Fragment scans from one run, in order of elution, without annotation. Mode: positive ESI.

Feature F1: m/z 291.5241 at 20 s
(84.080 : 99)
(86.096 : 56)
(102.056 : 10)
(111.008 : 11)
(111.090 : 13)
(129.018 : 23)
(129.101 : 100)
(130.085 : 38)
(139.003 : 25)
(139.087 : 10)
(147.112 : 21)
(156.113 : 9)
(184.110 : 21)
(197.164 : 9)
(205.131 : 13)
(209.090 : 21)
(222.159 : 12)
(224.174 : 12)
(240.130 : 10)
(258.145 : 31)
(267.184 : 16)
(276.154 : 10)

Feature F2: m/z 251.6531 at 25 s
(70.064 : 3)
(98.060 : 7)
(122.094 : 3)
(125.070 : 22)
(154.073 : 3)
(167.117 : 31)
(175.118 : 3)
(194.128 : 4)
(195.113 : 100)
(196.114 : 7)

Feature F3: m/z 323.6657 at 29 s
(70.065 : 35)
(84.044 : 26)
(84.080 : 14)
(102.054 : 22)
(104.052 : 27)
(112.086 : 16)
(120.080 : 10)
(127.086 : 34)
(129.102 : 24)
(130.086 : 35)
(141.102 : 13)
(147.112 : 56)
(155.081 : 37)
(173.092 : 17)
(175.089 : 30)
(175.118 : 28)
(203.085 : 9)
(226.155 : 13)
(244.165 : 100)
(245.169 : 9)
(305.161 : 16)
(315.204 : 12)

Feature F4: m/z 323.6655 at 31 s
(70.065 : 19)
(84.044 : 26)
(84.080 : 13)
(102.054 : 22)
(104.052 : 29)
(110.060 : 8)
(127.086 : 41)
(129.101 : 21)
(130.085 : 31)
(141.100 : 12)
(147.112 : 57)
(148.117 : 5)
(155.081 : 49)
(169.096 : 8)
(173.091 : 21)
(175.090 : 32)
(201.086 : 6)
(203.084 : 9)
(226.156 : 16)
(244.165 : 100)
(245.168 : 14)
(315.203 : 16)

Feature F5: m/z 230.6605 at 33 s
(72.080 : 19)
(74.060 : 12)
(84.080 : 100)
(85.082 : 4)
(86.096 : 54)
(98.975 : 6)
(101.069 : 8)
(112.077 : 5)
(112.113 : 5)
(128.105 : 19)
(129.103 : 36)
(130.086 : 95)
(131.088 : 9)
(138.092 : 6)
(143.085 : 7)
(147.111 : 44)
(155.119 : 6)
(173.126 : 18)
(185.166 : 5)

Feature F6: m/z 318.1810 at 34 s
(70.065 : 39)
(84.080 : 100)
(86.097 : 44)
(98.057 : 12)
(104.053 : 37)
(129.101 : 85)
(130.085 : 17)
(139.086 : 16)
(147.113 : 13)
(155.080 : 11)
(157.132 : 21)
(173.127 : 21)
(175.090 : 20)
(191.080 : 10)
(195.110 : 15)
(209.094 : 11)
(222.160 : 10)
(226.117 : 21)
(226.153 : 13)
(240.173 : 21)
(262.138 : 16)
(268.162 : 11)

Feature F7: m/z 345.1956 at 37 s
(72.081 : 47)
(84.082 : 32)
(86.095 : 30)
(87.054 : 17)
(102.055 : 27)
(129.101 : 66)
(130.086 : 74)
(136.038 : 20)
(147.113 : 80)
(157.060 : 45)
(169.096 : 22)
(171.075 : 26)
(181.061 : 29)
(185.055 : 33)
(197.128 : 13)
(199.070 : 38)
(215.138 : 27)
(216.098 : 100)
(216.133 : 20)
(226.082 : 21)
(234.144 : 98)
(244.092 : 65)

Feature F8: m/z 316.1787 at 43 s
(72.080 : 7)
(84.045 : 10)
(84.080 : 33)
(86.098 : 10)
(102.055 : 7)
(104.055 : 6)
(110.059 : 6)
(116.069 : 5)
(129.102 : 100)
(130.086 : 26)
(136.037 : 6)
(139.085 : 6)
(147.111 : 18)
(153.101 : 7)
(197.133 : 7)
(209.056 : 5)
(216.134 : 4)
(222.124 : 6)
(234.144 : 20)
(235.149 : 5)
(240.136 : 15)
(256.166 : 6)

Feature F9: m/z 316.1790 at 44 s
(72.081 : 6)
(84.044 : 19)
(84.081 : 60)
(85.083 : 5)
(86.097 : 14)
(102.054 : 5)
(110.066 : 5)
(127.086 : 6)
(129.102 : 100)
(130.085 : 30)
(130.106 : 8)
(135.090 : 5)
(136.040 : 9)
(139.089 : 12)
(147.112 : 21)
(183.147 : 5)
(197.130 : 5)
(215.132 : 5)
(222.124 : 12)
(234.144 : 20)
(240.135 : 16)
(241.139 : 5)

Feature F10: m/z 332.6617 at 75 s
(74.059 : 11)
(84.044 : 30)
(86.095 : 37)
(101.070 : 11)
(102.054 : 31)
(126.053 : 21)
(132.101 : 31)
(140.070 : 41)
(153.065 : 29)
(154.051 : 11)
(158.080 : 15)
(168.066 : 19)
(171.076 : 21)
(181.061 : 15)
(185.090 : 22)
(189.087 : 11)
(199.071 : 27)
(203.101 : 100)
(216.098 : 12)
(231.096 : 45)
(300.119 : 16)
(318.129 : 11)

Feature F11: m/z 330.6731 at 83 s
(70.064 : 25)
(84.045 : 16)
(84.081 : 13)
(102.054 : 15)
(104.053 : 28)
(110.058 : 9)
(127.085 : 33)
(129.101 : 11)
(130.067 : 11)
(141.102 : 13)
(144.102 : 92)
(149.055 : 7)
(155.080 : 46)
(161.128 : 55)
(162.133 : 8)
(173.092 : 18)
(175.089 : 30)
(183.077 : 8)
(226.153 : 7)
(258.180 : 100)
(259.185 : 16)
(314.113 : 7)

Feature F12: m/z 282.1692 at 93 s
(84.044 : 12)
(86.096 : 14)
(91.056 : 4)
(93.069 : 7)
(101.070 : 5)
(103.053 : 13)
(112.087 : 4)
(115.087 : 6)
(116.070 : 15)
(120.080 : 100)
(121.084 : 12)
(144.067 : 4)
(154.086 : 7)
(175.119 : 11)
(199.106 : 4)
(227.098 : 5)
(241.131 : 6)
(258.158 : 6)
(268.143 : 4)
(269.127 : 10)

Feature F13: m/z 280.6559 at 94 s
(70.064 : 5)
(84.044 : 10)
(98.062 : 4)
(103.053 : 29)
(112.085 : 8)
(116.070 : 16)
(120.080 : 100)
(121.086 : 6)
(144.063 : 10)
(157.109 : 6)
(175.118 : 10)
(201.046 : 7)
(227.100 : 7)
(241.130 : 6)
(242.143 : 4)
(252.099 : 5)
(258.157 : 11)
(268.139 : 8)
(269.122 : 5)
(279.095 : 6)

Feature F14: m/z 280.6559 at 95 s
(70.065 : 8)
(84.044 : 12)
(86.094 : 10)
(93.069 : 6)
(101.070 : 5)
(103.053 : 28)
(112.090 : 6)
(115.085 : 6)
(116.070 : 12)
(120.080 : 100)
(121.083 : 7)
(131.119 : 4)
(154.070 : 6)
(158.091 : 4)
(175.119 : 15)
(181.097 : 5)
(201.043 : 7)
(225.133 : 5)
(227.106 : 5)
(258.161 : 5)

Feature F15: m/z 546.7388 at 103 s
(84.081 : 7)
(102.054 : 22)
(126.054 : 18)
(129.101 : 30)
(144.063 : 15)
(154.049 : 19)
(171.076 : 18)
(172.058 : 8)
(189.087 : 100)
(190.089 : 10)
(217.081 : 40)
(226.118 : 25)
(240.136 : 10)
(243.135 : 13)
(259.093 : 7)
(323.133 : 11)
(341.112 : 8)
(434.165 : 9)
(452.177 : 10)
(470.190 : 8)
(487.215 : 8)
(518.285 : 7)

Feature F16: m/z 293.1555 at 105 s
(70.065 : 6)
(84.081 : 25)
(91.053 : 58)
(118.064 : 7)
(119.049 : 34)
(120.054 : 6)
(120.081 : 8)
(129.102 : 74)
(136.075 : 100)
(137.078 : 10)
(147.045 : 26)
(239.151 : 6)
(240.135 : 7)

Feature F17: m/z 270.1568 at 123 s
(84.082 : 13)
(91.053 : 6)
(103.055 : 23)
(104.055 : 5)
(120.079 : 100)
(121.085 : 6)
(129.101 : 54)
(130.086 : 15)
(147.109 : 15)
(226.112 : 7)

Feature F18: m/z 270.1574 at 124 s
(84.081 : 30)
(86.096 : 5)
(91.054 : 4)
(103.054 : 36)
(115.050 : 3)
(120.080 : 100)
(121.082 : 9)
(129.101 : 42)
(130.086 : 24)
(139.086 : 4)
(147.111 : 9)
(149.013 : 6)
(157.062 : 6)
(175.074 : 4)
(184.110 : 3)
(209.094 : 6)
(218.149 : 3)
(226.117 : 16)

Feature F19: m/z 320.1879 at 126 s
(70.065 : 10)
(84.042 : 8)
(84.080 : 23)
(91.054 : 12)
(115.086 : 11)
(116.070 : 8)
(119.048 : 15)
(129.101 : 45)
(136.075 : 100)
(137.078 : 9)
(158.090 : 8)
(175.120 : 30)
(181.133 : 18)
(182.131 : 11)
(183.149 : 8)
(200.141 : 9)
(227.103 : 8)
(269.124 : 8)
(281.196 : 16)
(282.180 : 8)
(299.205 : 10)
(303.179 : 15)

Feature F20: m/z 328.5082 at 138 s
(84.080 : 12)
(103.054 : 29)
(110.071 : 38)
(120.080 : 100)
(121.082 : 11)
(129.101 : 20)
(147.112 : 12)
(162.065 : 8)
(165.077 : 7)
(184.107 : 8)
(190.061 : 11)
(207.088 : 17)
(209.092 : 7)
(217.073 : 8)
(224.114 : 15)
(226.120 : 7)
(234.106 : 7)
(235.082 : 28)
(236.089 : 7)
(252.110 : 41)
(261.155 : 16)
(262.097 : 9)

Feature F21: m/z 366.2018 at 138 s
(84.044 : 19)
(84.080 : 20)
(86.097 : 18)
(102.054 : 20)
(129.102 : 100)
(132.101 : 20)
(195.115 : 11)
(197.129 : 11)
(198.125 : 7)
(210.160 : 11)
(222.123 : 12)
(238.154 : 8)
(240.134 : 60)
(241.136 : 8)
(243.135 : 11)
(256.164 : 6)
(292.131 : 9)
(309.153 : 8)
(311.208 : 8)
(321.193 : 23)
(339.203 : 24)
(357.212 : 7)

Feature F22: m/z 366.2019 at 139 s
(84.044 : 22)
(84.081 : 24)
(86.096 : 23)
(102.054 : 18)
(129.102 : 100)
(130.104 : 8)
(132.102 : 15)
(136.039 : 6)
(139.085 : 7)
(195.113 : 9)
(197.127 : 10)
(198.127 : 7)
(210.161 : 13)
(222.124 : 12)
(238.154 : 6)
(240.134 : 46)
(258.146 : 6)
(309.158 : 6)
(311.210 : 7)
(321.192 : 15)
(339.203 : 17)
(357.216 : 8)

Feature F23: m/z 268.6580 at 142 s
(84.044 : 8)
(84.081 : 71)
(86.096 : 30)
(120.081 : 22)
(129.101 : 100)
(130.105 : 6)
(157.096 : 5)
(240.138 : 5)

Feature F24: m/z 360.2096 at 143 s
(70.065 : 6)
(84.082 : 15)
(91.055 : 8)
(118.086 : 7)
(119.048 : 15)
(129.102 : 27)
(136.075 : 100)
(137.079 : 6)
(141.103 : 15)
(155.118 : 9)
(169.097 : 35)
(200.138 : 11)
(209.130 : 13)
(226.153 : 5)
(240.133 : 16)
(254.148 : 10)
(357.214 : 7)

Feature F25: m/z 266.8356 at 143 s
(84.044 : 9)
(84.080 : 51)
(86.097 : 15)
(120.080 : 15)
(127.084 : 6)
(129.101 : 100)
(139.086 : 6)
(144.101 : 6)
(149.011 : 4)
(166.083 : 5)
(226.154 : 4)
(240.134 : 6)
(240.174 : 6)

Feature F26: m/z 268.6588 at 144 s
(84.081 : 53)
(86.096 : 27)
(110.071 : 7)
(120.085 : 9)
(127.087 : 7)
(129.102 : 100)
(130.106 : 8)
(131.001 : 6)
(144.103 : 5)

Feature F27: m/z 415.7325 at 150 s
(70.065 : 11)
(72.081 : 6)
(115.086 : 9)
(136.076 : 29)
(143.118 : 43)
(158.093 : 6)
(175.119 : 38)
(198.124 : 10)
(226.120 : 21)
(233.129 : 52)
(234.131 : 8)
(243.146 : 6)
(261.125 : 13)
(268.141 : 11)
(269.126 : 8)
(286.152 : 20)
(303.179 : 9)
(366.178 : 11)
(383.206 : 36)
(384.207 : 8)
(400.233 : 100)
(401.235 : 21)

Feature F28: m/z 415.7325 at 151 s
(70.065 : 21)
(72.081 : 10)
(115.087 : 13)
(116.070 : 8)
(136.076 : 32)
(143.118 : 51)
(158.092 : 9)
(175.120 : 45)
(198.124 : 12)
(226.120 : 25)
(233.130 : 53)
(234.133 : 8)
(261.126 : 10)
(268.142 : 13)
(269.127 : 12)
(286.152 : 22)
(303.179 : 12)
(366.181 : 11)
(383.206 : 36)
(384.210 : 8)
(400.233 : 100)
(401.236 : 22)

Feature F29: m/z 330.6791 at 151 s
(70.065 : 20)
(84.044 : 11)
(84.081 : 11)
(86.097 : 31)
(104.057 : 8)
(116.069 : 9)
(129.101 : 19)
(130.072 : 14)
(136.076 : 15)
(147.112 : 40)
(157.134 : 15)
(175.092 : 29)
(175.118 : 16)
(195.114 : 8)
(203.085 : 11)
(209.128 : 7)
(226.154 : 16)
(240.172 : 14)
(244.167 : 100)
(245.168 : 13)
(268.171 : 9)
(286.156 : 8)

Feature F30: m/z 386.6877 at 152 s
(70.066 : 5)
(112.086 : 5)
(115.087 : 7)
(119.050 : 6)
(123.043 : 8)
(136.076 : 72)
(137.079 : 9)
(138.065 : 3)
(147.043 : 9)
(157.098 : 9)
(165.056 : 17)
(182.080 : 8)
(185.096 : 9)
(209.105 : 14)
(227.115 : 100)
(228.118 : 12)
(244.142 : 56)
(245.143 : 6)
(275.154 : 4)
(320.162 : 4)
(379.211 : 27)
(380.215 : 4)

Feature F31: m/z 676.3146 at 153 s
(102.055 : 51)
(136.075 : 52)
(165.056 : 44)
(182.082 : 93)
(183.112 : 15)
(201.124 : 65)
(229.120 : 33)
(231.099 : 15)
(241.084 : 15)
(247.109 : 33)
(259.091 : 21)
(293.115 : 100)
(294.119 : 13)
(311.125 : 14)
(439.209 : 11)
(448.229 : 15)
(456.735 : 14)
(484.293 : 14)
(580.329 : 12)
(641.378 : 11)
(651.364 : 11)
(669.371 : 18)

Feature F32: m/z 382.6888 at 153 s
(70.065 : 9)
(115.085 : 8)
(119.050 : 13)
(123.042 : 7)
(136.076 : 100)
(137.080 : 8)
(138.064 : 7)
(140.082 : 6)
(147.046 : 6)
(157.107 : 7)
(165.055 : 26)
(182.081 : 9)
(185.095 : 18)
(188.069 : 6)
(202.123 : 5)
(209.105 : 15)
(213.088 : 6)
(227.115 : 95)
(228.120 : 6)
(244.141 : 45)
(273.147 : 5)
(379.212 : 27)

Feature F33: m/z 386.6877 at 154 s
(70.065 : 14)
(91.054 : 5)
(115.088 : 9)
(119.048 : 9)
(123.044 : 14)
(136.076 : 80)
(137.079 : 7)
(138.067 : 7)
(147.044 : 9)
(150.053 : 5)
(157.098 : 7)
(165.055 : 15)
(182.083 : 9)
(185.096 : 14)
(209.105 : 11)
(227.115 : 100)
(228.120 : 11)
(244.142 : 53)
(245.143 : 5)
(275.153 : 5)
(379.213 : 25)
(380.210 : 7)

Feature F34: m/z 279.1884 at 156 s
(70.065 : 10)
(74.058 : 6)
(84.081 : 26)
(86.095 : 5)
(116.070 : 19)
(129.102 : 100)
(130.106 : 9)
(201.048 : 7)
(212.138 : 5)
(219.058 : 8)
(230.149 : 6)
(256.166 : 5)

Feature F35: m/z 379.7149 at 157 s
(84.044 : 16)
(86.096 : 31)
(87.057 : 14)
(102.055 : 22)
(116.071 : 21)
(136.039 : 19)
(139.050 : 18)
(156.115 : 14)
(157.062 : 27)
(158.094 : 24)
(175.120 : 100)
(181.061 : 18)
(183.114 : 18)
(199.074 : 12)
(200.141 : 29)
(209.058 : 13)
(216.099 : 14)
(226.085 : 14)
(227.069 : 12)
(244.095 : 12)
(271.178 : 27)
(288.206 : 68)

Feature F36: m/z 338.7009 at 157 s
(86.096 : 17)
(91.055 : 12)
(115.088 : 13)
(120.081 : 100)
(130.066 : 39)
(131.118 : 14)
(157.109 : 13)
(172.077 : 19)
(174.136 : 13)
(175.088 : 32)
(181.099 : 14)
(200.071 : 29)
(209.093 : 27)
(225.134 : 12)
(234.126 : 18)
(243.150 : 17)
(251.115 : 21)
(267.158 : 19)
(268.142 : 34)
(271.147 : 13)
(285.169 : 43)
(302.196 : 71)

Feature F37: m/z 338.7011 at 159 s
(70.065 : 18)
(84.045 : 14)
(86.097 : 29)
(91.054 : 20)
(115.087 : 17)
(120.081 : 100)
(130.066 : 40)
(157.109 : 15)
(159.092 : 23)
(170.059 : 17)
(172.077 : 17)
(175.088 : 24)
(181.099 : 16)
(200.071 : 18)
(209.095 : 30)
(234.125 : 13)
(243.150 : 18)
(251.117 : 20)
(267.159 : 17)
(268.143 : 30)
(285.169 : 37)
(302.197 : 56)

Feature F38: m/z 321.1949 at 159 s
(70.065 : 16)
(84.081 : 44)
(86.096 : 4)
(95.062 : 6)
(110.071 : 100)
(111.074 : 5)
(120.080 : 13)
(122.070 : 5)
(129.101 : 10)
(138.068 : 4)
(156.075 : 4)
(166.062 : 22)
(167.066 : 3)
(176.119 : 5)
(178.134 : 15)
(197.171 : 4)
(223.159 : 7)
(233.140 : 7)
(234.126 : 15)
(235.121 : 12)
(251.154 : 10)
(263.141 : 19)

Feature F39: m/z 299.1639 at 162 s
(70.065 : 5)
(84.044 : 4)
(98.060 : 3)
(103.054 : 15)
(112.087 : 7)
(115.087 : 3)
(120.081 : 100)
(121.084 : 7)
(129.103 : 2)
(140.082 : 3)
(157.109 : 7)
(166.087 : 4)
(185.105 : 4)
(228.104 : 4)
(245.129 : 4)
(286.153 : 3)
(287.153 : 19)
(288.154 : 2)

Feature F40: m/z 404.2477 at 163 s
(70.066 : 10)
(84.081 : 19)
(86.097 : 12)
(105.066 : 11)
(115.086 : 13)
(129.102 : 100)
(130.087 : 12)
(130.106 : 11)
(147.114 : 12)
(169.136 : 13)
(173.129 : 18)
(198.124 : 26)
(199.072 : 10)
(216.099 : 26)
(216.135 : 26)
(226.121 : 28)
(240.136 : 12)
(257.163 : 25)
(258.148 : 29)
(275.174 : 13)
(303.132 : 12)
(372.229 : 41)

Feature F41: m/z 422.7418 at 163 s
(70.065 : 25)
(120.082 : 9)
(130.087 : 12)
(136.077 : 100)
(143.118 : 54)
(198.124 : 13)
(202.088 : 22)
(226.122 : 26)
(233.131 : 42)
(234.135 : 8)
(241.114 : 11)
(246.125 : 42)
(247.111 : 45)
(248.111 : 9)
(261.125 : 10)
(264.136 : 16)
(282.157 : 21)
(300.170 : 24)
(380.194 : 17)
(397.221 : 46)
(414.250 : 87)
(415.254 : 27)

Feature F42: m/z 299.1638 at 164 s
(70.066 : 6)
(84.044 : 5)
(84.081 : 3)
(98.060 : 3)
(103.055 : 18)
(112.087 : 7)
(115.087 : 4)
(120.081 : 100)
(121.084 : 7)
(129.103 : 4)
(140.083 : 4)
(157.110 : 6)
(166.087 : 3)
(185.105 : 4)
(228.104 : 4)
(231.117 : 2)
(245.130 : 3)
(286.154 : 3)
(287.153 : 16)
(288.155 : 3)

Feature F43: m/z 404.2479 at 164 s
(70.067 : 9)
(84.081 : 21)
(86.096 : 13)
(105.066 : 11)
(129.103 : 100)
(130.088 : 13)
(130.104 : 9)
(147.113 : 8)
(169.135 : 12)
(173.129 : 18)
(181.058 : 9)
(198.127 : 25)
(216.098 : 25)
(216.139 : 25)
(226.121 : 19)
(239.155 : 9)
(240.136 : 16)
(257.164 : 18)
(258.146 : 25)
(275.173 : 11)
(337.189 : 12)
(372.228 : 33)

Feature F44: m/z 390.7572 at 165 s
(70.066 : 17)
(72.081 : 13)
(86.097 : 23)
(115.087 : 26)
(129.103 : 24)
(130.087 : 10)
(147.113 : 12)
(169.135 : 49)
(185.166 : 36)
(197.130 : 15)
(198.126 : 33)
(226.121 : 58)
(239.152 : 8)
(240.137 : 13)
(244.132 : 7)
(257.163 : 40)
(258.148 : 58)
(259.151 : 8)
(275.175 : 26)
(337.190 : 21)
(372.228 : 100)
(373.231 : 18)

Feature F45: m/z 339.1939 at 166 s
(70.065 : 16)
(86.097 : 17)
(91.055 : 15)
(110.072 : 16)
(116.071 : 23)
(120.081 : 100)
(130.066 : 35)
(154.062 : 11)
(158.094 : 19)
(172.078 : 16)
(175.088 : 33)
(175.121 : 55)
(200.072 : 26)
(227.104 : 23)
(243.151 : 15)
(244.132 : 11)
(252.099 : 11)
(268.143 : 16)
(269.128 : 16)
(271.145 : 15)
(286.154 : 47)
(303.180 : 48)

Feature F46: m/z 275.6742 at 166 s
(70.066 : 16)
(72.081 : 10)
(86.097 : 6)
(91.055 : 15)
(107.048 : 4)
(112.088 : 23)
(115.087 : 7)
(119.050 : 19)
(136.076 : 100)
(137.080 : 9)
(138.065 : 5)
(140.082 : 6)
(143.082 : 7)
(175.120 : 5)
(180.103 : 9)
(185.105 : 28)
(188.110 : 5)
(197.132 : 10)
(233.132 : 5)
(239.153 : 57)
(240.154 : 7)
(256.179 : 8)

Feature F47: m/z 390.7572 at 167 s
(70.066 : 25)
(72.081 : 18)
(84.081 : 10)
(86.097 : 34)
(115.087 : 34)
(129.103 : 31)
(130.087 : 13)
(147.113 : 15)
(169.135 : 53)
(185.166 : 39)
(197.130 : 16)
(198.126 : 36)
(226.121 : 64)
(239.153 : 12)
(240.137 : 13)
(257.163 : 44)
(258.148 : 68)
(259.150 : 10)
(275.175 : 25)
(337.192 : 24)
(372.228 : 100)
(373.231 : 18)

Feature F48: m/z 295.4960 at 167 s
(70.066 : 18)
(84.045 : 30)
(84.081 : 29)
(103.054 : 14)
(110.072 : 100)
(120.081 : 51)
(129.102 : 50)
(130.049 : 21)
(147.045 : 11)
(161.062 : 12)
(162.068 : 14)
(176.119 : 33)
(181.033 : 34)
(181.062 : 13)
(195.049 : 14)
(196.057 : 54)
(197.062 : 13)
(199.073 : 10)
(214.003 : 13)
(226.122 : 14)
(238.091 : 10)
(241.038 : 24)

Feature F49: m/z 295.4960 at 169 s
(70.065 : 16)
(84.044 : 36)
(84.082 : 25)
(103.054 : 17)
(110.072 : 100)
(120.081 : 60)
(129.104 : 57)
(130.036 : 12)
(130.050 : 23)
(147.044 : 15)
(161.061 : 11)
(162.068 : 18)
(176.121 : 34)
(181.032 : 31)
(182.030 : 10)
(195.047 : 11)
(196.057 : 40)
(197.061 : 13)
(214.002 : 12)
(226.121 : 19)
(238.092 : 15)
(241.037 : 23)

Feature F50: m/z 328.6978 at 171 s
(70.065 : 13)
(84.080 : 6)
(86.099 : 8)
(104.053 : 41)
(126.056 : 11)
(129.102 : 19)
(130.068 : 23)
(147.114 : 30)
(157.136 : 19)
(175.092 : 25)
(183.155 : 7)
(209.133 : 6)
(226.158 : 11)
(240.172 : 13)
(244.168 : 100)
(245.172 : 11)
(269.141 : 8)

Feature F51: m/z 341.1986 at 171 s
(72.081 : 7)
(84.042 : 5)
(84.080 : 19)
(86.096 : 4)
(102.056 : 4)
(103.054 : 5)
(120.081 : 40)
(129.103 : 100)
(130.106 : 7)
(136.077 : 5)
(157.098 : 5)
(159.095 : 4)
(186.132 : 4)
(191.085 : 4)
(200.075 : 7)
(224.178 : 8)
(226.117 : 5)
(240.138 : 16)
(241.127 : 4)
(242.191 : 4)
(246.077 : 4)
(303.181 : 4)

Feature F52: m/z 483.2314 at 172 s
(82.066 : 5)
(84.081 : 14)
(86.097 : 10)
(104.053 : 19)
(127.087 : 100)
(129.103 : 71)
(130.106 : 12)
(150.061 : 9)
(175.092 : 61)
(176.094 : 7)
(199.073 : 10)
(201.127 : 7)
(203.087 : 15)
(217.083 : 8)
(227.070 : 8)
(233.095 : 6)
(242.188 : 10)
(245.080 : 19)
(260.108 : 19)
(261.094 : 14)
(376.124 : 9)
(406.214 : 13)

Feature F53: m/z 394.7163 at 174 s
(84.045 : 26)
(86.097 : 33)
(102.056 : 29)
(112.088 : 25)
(132.103 : 40)
(140.083 : 9)
(157.110 : 16)
(197.130 : 29)
(199.109 : 21)
(215.141 : 9)
(227.105 : 18)
(241.132 : 100)
(242.135 : 12)
(243.137 : 25)
(258.159 : 49)
(269.128 : 36)
(286.154 : 89)
(287.156 : 12)
(354.219 : 13)
(371.245 : 83)
(372.248 : 16)
(382.214 : 9)

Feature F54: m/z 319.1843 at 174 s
(84.082 : 7)
(86.095 : 2)
(103.055 : 19)
(120.081 : 100)
(121.085 : 7)
(129.103 : 40)
(130.102 : 3)
(136.074 : 2)
(147.115 : 6)
(184.109 : 3)
(209.095 : 3)
(218.152 : 4)
(226.121 : 7)
(244.130 : 3)
(267.162 : 2)

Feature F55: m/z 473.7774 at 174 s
(86.097 : 5)
(101.071 : 4)
(102.056 : 5)
(119.049 : 7)
(129.068 : 4)
(129.102 : 22)
(132.103 : 16)
(136.077 : 100)
(137.079 : 11)
(147.045 : 10)
(169.134 : 19)
(181.099 : 20)
(197.131 : 14)
(203.142 : 7)
(225.088 : 4)
(239.153 : 12)
(240.136 : 12)
(243.137 : 6)
(268.170 : 10)
(275.106 : 4)
(292.133 : 9)
(399.265 : 9)

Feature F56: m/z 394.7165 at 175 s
(70.065 : 9)
(84.045 : 35)
(86.097 : 38)
(102.055 : 34)
(112.088 : 32)
(132.103 : 35)
(140.083 : 11)
(157.110 : 18)
(197.131 : 24)
(199.110 : 22)
(215.141 : 9)
(227.105 : 19)
(241.132 : 100)
(242.136 : 13)
(243.137 : 22)
(258.159 : 51)
(269.128 : 35)
(286.155 : 81)
(287.156 : 12)
(354.219 : 12)
(371.245 : 69)
(372.248 : 13)

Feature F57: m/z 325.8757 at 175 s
(70.065 : 21)
(72.081 : 7)
(84.082 : 25)
(86.097 : 12)
(116.071 : 11)
(119.051 : 7)
(129.103 : 100)
(130.101 : 9)
(136.077 : 82)
(137.080 : 7)
(142.100 : 7)
(158.095 : 11)
(175.120 : 39)
(210.162 : 11)
(212.140 : 8)
(230.152 : 21)
(233.131 : 17)
(235.148 : 17)
(256.169 : 16)
(257.166 : 12)
(261.126 : 7)
(274.191 : 21)

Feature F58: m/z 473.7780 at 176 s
(86.097 : 28)
(115.087 : 18)
(129.104 : 43)
(136.078 : 80)
(147.113 : 13)
(169.137 : 24)
(173.130 : 100)
(174.132 : 14)
(181.100 : 20)
(197.131 : 18)
(198.126 : 20)
(201.126 : 26)
(216.104 : 21)
(216.135 : 32)
(226.121 : 33)
(240.132 : 21)
(257.162 : 23)
(258.148 : 22)
(275.174 : 14)
(337.192 : 17)
(372.228 : 96)
(373.239 : 14)

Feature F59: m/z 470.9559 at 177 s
(70.066 : 8)
(84.081 : 9)
(86.097 : 25)
(105.066 : 10)
(115.087 : 12)
(129.103 : 48)
(130.087 : 7)
(169.135 : 13)
(173.130 : 100)
(174.133 : 11)
(198.126 : 21)
(201.126 : 17)
(216.100 : 24)
(216.136 : 23)
(226.122 : 40)
(257.164 : 18)
(258.148 : 31)
(275.175 : 16)
(303.133 : 10)
(337.192 : 16)
(372.229 : 75)
(373.233 : 16)

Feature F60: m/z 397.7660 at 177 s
(70.065 : 21)
(72.081 : 15)
(86.098 : 38)
(115.087 : 30)
(129.103 : 20)
(144.104 : 28)
(161.130 : 20)
(169.135 : 57)
(171.114 : 14)
(185.167 : 42)
(197.131 : 18)
(198.126 : 35)
(226.121 : 64)
(227.125 : 11)
(271.181 : 62)
(272.164 : 79)
(273.166 : 13)
(289.191 : 30)
(300.159 : 8)
(351.207 : 31)
(386.245 : 100)
(387.247 : 18)

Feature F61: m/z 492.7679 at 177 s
(70.066 : 21)
(72.080 : 23)
(86.098 : 29)
(112.086 : 22)
(136.077 : 75)
(157.100 : 18)
(165.057 : 20)
(182.088 : 18)
(185.093 : 29)
(185.167 : 69)
(202.122 : 15)
(213.161 : 18)
(227.116 : 100)
(244.143 : 27)
(265.089 : 26)
(275.154 : 19)
(340.201 : 18)
(357.231 : 32)
(366.168 : 44)
(379.214 : 16)
(407.211 : 14)
(456.299 : 24)

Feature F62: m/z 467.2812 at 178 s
(70.066 : 7)
(84.082 : 10)
(86.097 : 26)
(105.067 : 10)
(115.087 : 11)
(129.103 : 46)
(130.088 : 7)
(147.114 : 9)
(169.136 : 12)
(173.130 : 100)
(198.126 : 19)
(201.126 : 16)
(216.100 : 23)
(216.137 : 22)
(226.121 : 35)
(257.165 : 17)
(258.148 : 32)
(275.175 : 15)
(303.135 : 9)
(337.192 : 14)
(372.229 : 69)
(373.233 : 10)

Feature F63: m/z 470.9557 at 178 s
(84.082 : 10)
(86.097 : 24)
(105.067 : 11)
(115.088 : 14)
(128.108 : 8)
(129.103 : 47)
(130.087 : 8)
(169.135 : 13)
(173.130 : 100)
(174.133 : 9)
(198.126 : 21)
(201.125 : 14)
(216.100 : 22)
(216.137 : 23)
(226.121 : 32)
(257.164 : 20)
(258.148 : 27)
(275.176 : 14)
(303.134 : 9)
(337.192 : 15)
(372.230 : 65)
(373.233 : 14)

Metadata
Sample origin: Mus musculus
Instrument: impact
Method: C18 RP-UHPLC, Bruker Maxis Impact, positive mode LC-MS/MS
